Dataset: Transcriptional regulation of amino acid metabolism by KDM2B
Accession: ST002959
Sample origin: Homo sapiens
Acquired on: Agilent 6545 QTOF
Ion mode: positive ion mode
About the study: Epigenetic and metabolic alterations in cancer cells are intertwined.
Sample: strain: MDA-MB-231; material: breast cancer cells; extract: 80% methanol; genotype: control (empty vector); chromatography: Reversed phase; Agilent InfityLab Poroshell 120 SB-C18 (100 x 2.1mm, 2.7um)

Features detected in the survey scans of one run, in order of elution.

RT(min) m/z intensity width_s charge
6.02 103.1312 1.7e5 57 -
6.03 105.0336 1.1e6 4 1
6.03 225.1227 4.6e5 4 -
6.03 94.0416 1.6e5 3 -
6.03 697.9941 1.6e5 4 3
6.06 307.1314 3.3e5 4 1
6.09 533.7787 6.8e5 4 2
6.09 424.1709 6.2e5 4 1
6.09 264.1434 3.4e5 9 1
6.09 338.1699 2.0e5 4 1
6.09 289.1751 1.8e5 5 -
6.11 103.0867 6.7e5 8 -
6.11 292.1750 3.6e5 70 1
6.13 172.0060 4.8e5 5 -
6.13 104.9634 2.4e5 100 -
6.14 354.1754 2.7e5 4 1
6.14 588.7853 2.5e5 4 2
6.14 322.1415 1.6e5 3 -
6.17 247.0742 7.3e5 5 -
6.17 167.1062 1.7e5 59 -
6.18 295.1642 4.5e5 4 1
6.19 254.1016 9.6e5 5 1
6.19 329.1489 3.4e5 4 1
6.23 252.1222 3.9e5 5 1
6.23 245.1856 2.3e5 4 -
6.23 155.0700 1.7e5 109 -
6.25 413.1415 1.8e5 4 1
6.26 295.1281 8.2e5 4 1
6.26 213.1115 2.0e5 52 -
6.26 83.0860 1.9e5 6 -
6.27 263.1420 2.9e5 4 -
6.27 261.1264 2.1e5 4 -
6.29 314.1806 4.8e5 5 1
6.32 283.1743 8.9e5 13 1
6.32 295.0932 3.3e5 4 -
6.32 328.2319 3.3e5 12 1
6.32 232.1175 1.9e5 24 -
6.33 304.1742 5.5e5 30 1
6.33 260.1487 3.6e5 59 -
6.33 91.0393 3.0e5 94 -
6.33 221.5763 2.8e5 4 -
6.33 230.1379 2.5e5 9 -
6.33 185.0805 2.4e5 90 -
6.33 274.1639 2.0e5 24 -
6.33 614.3344 1.6e5 4 3
6.35 235.1796 8.0e5 45 1
6.37 409.2077 1.5e6 4 1
6.37 520.2373 2.7e5 4 2
6.37 289.1391 1.7e5 4 -
6.38 527.1798 1.6e5 5 1
6.39 136.0754 3.7e5 4 -
6.41 364.7018 8.5e5 6 2
6.41 479.1802 3.0e5 3 1
6.42 304.1908 1.3e6 4 -
6.42 256.1151 1.1e6 4 1
6.42 259.1331 9.7e5 5 -
6.42 104.0709 7.8e5 3 -
6.42 202.1068 7.1e5 5 -
6.42 216.1228 5.4e5 5 -
6.42 349.1937 4.0e5 5 2
6.42 321.2011 3.6e5 5 -
6.42 307.1317 2.8e5 5 1
6.42 333.0497 2.7e5 4 -
6.42 318.0851 2.2e5 3 -
6.42 1121.2092 1.8e5 5 -
6.42 334.0581 1.8e5 3 -
6.42 934.8412 1.7e5 5 -
6.42 303.1398 1.6e5 5 -
6.43 198.1120 2.2e5 4 -
6.49 194.0072 2.0e5 72 -
6.50 341.1159 8.2e5 4 1
6.51 701.3335 8.9e5 4 2
6.54 392.1810 1.0e6 4 1
6.54 166.9846 3.1e5 72 -
6.54 502.3236 3.0e5 4 1
6.54 167.1176 2.2e5 3 -
6.55 251.6648 9.3e5 4 1
6.56 364.1856 1.6e5 3 1
6.57 786.1630 3.8e5 9 1
6.57 136.0614 3.1e5 47 -
6.58 133.0792 1.3e6 406 -
6.58 260.1487 4.2e5 32 -
6.58 378.1323 2.6e5 5 1
6.60 301.1862 1.3e6 4 2
6.60 252.1222 7.1e5 4 1
6.60 158.0962 3.1e5 32 -
6.61 116.0706 1.5e6 657 -
6.61 332.2058 5.9e5 29 1
6.61 632.7995 4.1e5 4 2
6.61 176.0930 1.7e5 31 -
6.62 304.1743 6.4e5 46 -
6.62 358.1055 2.3e5 4 1
6.62 261.1436 2.0e5 4 -
6.62 180.1013 1.8e5 47 -
6.64 311.1265 5.2e5 5 1
6.66 89.0794 3.0e5 416 -
6.69 91.0545 4.3e5 3 1
6.70 663.3860 4.3e5 5 2
6.70 332.4467 2.7e5 4 -
6.72 441.2329 1.9e5 4 1
6.73 190.1067 1.5e6 4 -
6.73 144.1016 3.4e5 4 -
6.74 287.0798 1.1e6 19 -
6.74 149.1170 4.0e5 5 -
6.74 415.2284 2.4e5 4 1
6.74 398.2017 1.7e5 4 1
6.75 682.3297 3.4e5 4 2
6.75 420.3182 3.4e5 467 1
6.76 245.1856 1.3e6 4 -
6.77 276.1434 3.8e5 52 1
6.77 109.0649 2.5e5 85 -
6.79 169.0856 5.2e5 116 -
6.80 333.1640 2.6e5 5 -
6.80 529.2954 2.0e5 5 1
6.81 261.1436 1.9e5 4 -
6.82 220.1172 1.4e6 9 1
6.82 97.1014 4.7e5 3 -
6.83 311.1265 5.4e5 4 1
6.83 307.1315 4.0e5 5 1
6.83 216.1588 2.3e5 21 -
6.85 111.0805 4.5e5 54 -
6.85 153.0906 3.1e5 97 -
6.85 188.1276 2.7e5 46 -
6.88 799.4106 2.3e5 6 2
6.88 533.4454 1.9e5 6 3
6.89 202.0855 4.9e5 4 -
6.89 639.9329 3.8e5 6 -
6.89 609.2715 3.7e5 4 1
6.89 799.6624 3.6e5 6 2
6.89 640.1327 3.6e5 7 -
6.89 639.7321 2.7e5 5 1
6.89 533.6120 2.7e5 6 -
6.89 640.3328 2.3e5 6 -
6.89 1122.0096 2.0e5 4 1
6.89 1121.6090 1.7e5 36 -
6.89 533.2781 1.6e5 5 2
6.91 327.2007 1.0e6 7 -
6.91 358.2069 5.3e5 6 1
6.91 372.2582 4.4e5 6 1
6.91 97.0651 3.3e5 32 -
6.91 320.2056 2.8e5 38 -
6.91 86.0968 2.2e5 4 -
6.91 194.0072 1.9e5 198 -
6.91 388.2334 1.8e5 7 1
6.92 332.2058 4.3e5 14 -
6.94 457.1114 8.4e5 4 1
6.94 262.1642 7.3e5 51 -
6.95 185.9737 2.5e5 245 -
6.97 243.1331 5.7e5 4 -
6.97 333.1645 2.9e5 5 -
6.98 217.1067 2.9e5 24 -
6.98 229.1066 2.0e5 59 -
6.98 252.1432 1.7e5 6 -
6.98 178.0857 1.7e5 32 -
6.98 280.1748 1.6e5 6 -
6.98 531.9908 1.6e5 4 3
6.99 194.1748 1.2e6 5 -
6.99 166.1433 7.7e5 5 -
6.99 276.1799 4.3e5 30 -
6.99 381.2042 2.0e5 4 2
7.00 131.1064 4.1e5 6 -
7.02 95.0858 6.1e5 11 -
7.04 472.2756 1.9e5 4 1
7.06 302.2064 4.8e5 4 1
7.06 232.1535 3.4e5 39 1
7.06 483.0215 2.4e5 5 2
7.07 483.2732 2.1e5 5 2
7.07 421.1738 1.6e5 5 1
7.08 243.0989 3.0e5 5 -
7.10 301.1863 6.7e5 4 2
7.10 364.1890 3.3e5 4 1
7.10 380.1838 2.5e5 4 1
7.10 166.0859 2.3e5 4 -
7.10 643.6922 2.1e5 5 3
7.11 183.1012 2.3e5 185 1
7.12 192.1012 4.0e5 28 -
7.13 766.8531 1.1e6 4 2
7.13 295.1281 2.1e5 4 -
7.13 190.0893 1.6e5 3 -
7.14 345.1110 5.8e5 4 -
7.16 149.1171 1.3e6 4 1
7.16 166.1433 3.7e5 3 -
7.16 131.1064 1.8e5 4 -
7.16 210.1341 1.7e5 4 -
7.17 457.2643 4.1e5 6 1
7.17 91.0393 3.2e5 146 -
7.18 152.0703 1.9e5 441 -
7.18 570.8036 1.8e5 5 2
7.19 721.3550 2.9e5 4 2
7.20 307.1314 9.0e5 5 1
7.20 257.1141 6.2e5 4 -
7.22 366.1657 5.6e5 4 1
7.22 350.0834 3.0e5 6 1
7.22 240.0859 2.8e5 25 -
7.22 180.0802 2.7e5 25 -
7.23 278.1590 4.1e5 49 -
7.24 587.2339 6.9e5 4 1
7.24 306.1905 6.7e5 47 -
7.24 459.2532 2.7e5 4 1
7.24 109.1012 2.7e5 9 -
